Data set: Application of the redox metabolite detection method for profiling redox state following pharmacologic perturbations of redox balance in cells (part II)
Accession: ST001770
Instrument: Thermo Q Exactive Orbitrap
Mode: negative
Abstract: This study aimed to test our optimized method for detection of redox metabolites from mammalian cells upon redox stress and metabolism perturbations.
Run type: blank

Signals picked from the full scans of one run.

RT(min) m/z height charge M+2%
19.21 546.825 7.5e4 - -
19.21 409.868 5.9e4 1 -
19.21 417.856 4.8e4 - -
19.23 228.932 1.2e6 - -
19.23 166.958 1.2e5 - -
19.23 352.895 1.1e5 1 -
19.23 312.902 1.1e5 - -
19.23 478.858 4.9e4 - -
19.23 378.874 4.5e4 - -
19.23 353.877 4.2e4 - -
19.26 94.981 7.9e5 - -
19.26 311.891 6.0e4 - -
19.26 389.871 4.6e4 - -
19.26 300.894 4.6e4 - -
19.30 94.993 3.7e5 - -
19.34 224.916 7.5e4 - -
19.37 73.030 4.0e5 - -
19.41 94.993 4.1e5 - -
19.52 94.981 7.3e5 - -
19.52 115.076 2.7e5 - -
19.56 91.022 5.3e5 - -
19.56 90.971 2.3e5 - -
19.56 134.986 6.5e4 - -
19.59 94.993 4.0e5 - -
19.59 121.030 3.5e5 - -
19.67 115.076 2.7e5 - -
19.77 94.981 6.9e5 - -
19.77 143.108 5.9e5 - -
19.77 94.993 4.2e5 - -
19.77 115.076 3.0e5 - -
19.81 73.030 5.7e5 1 -
19.81 121.030 3.2e5 - -
19.81 128.035 2.8e5 - -
19.85 204.913 1.2e5 - -
19.88 350.871 4.5e4 - -
19.92 310.878 6.6e4 - -
19.96 244.906 8.3e4 - -
19.99 94.981 7.3e5 - -
19.99 91.022 5.0e5 - -
19.99 94.993 4.3e5 - -
20.07 128.035 2.8e5 - -
20.10 73.030 3.9e5 - -
20.21 94.981 6.7e5 - -
20.21 91.022 5.0e5 - -
20.29 143.108 5.5e5 - -
20.29 73.029 4.3e5 - -
20.29 279.233 4.1e4 - -
20.36 121.030 3.8e5 - -
20.43 115.076 3.0e5 - -
20.47 94.993 4.3e5 - -
20.50 73.029 4.1e5 - -
20.61 91.022 4.8e5 - -
20.65 94.993 4.9e5 - -
20.65 90.971 2.7e5 - -
20.80 128.035 3.1e5 - -
20.83 121.029 3.7e5 - -
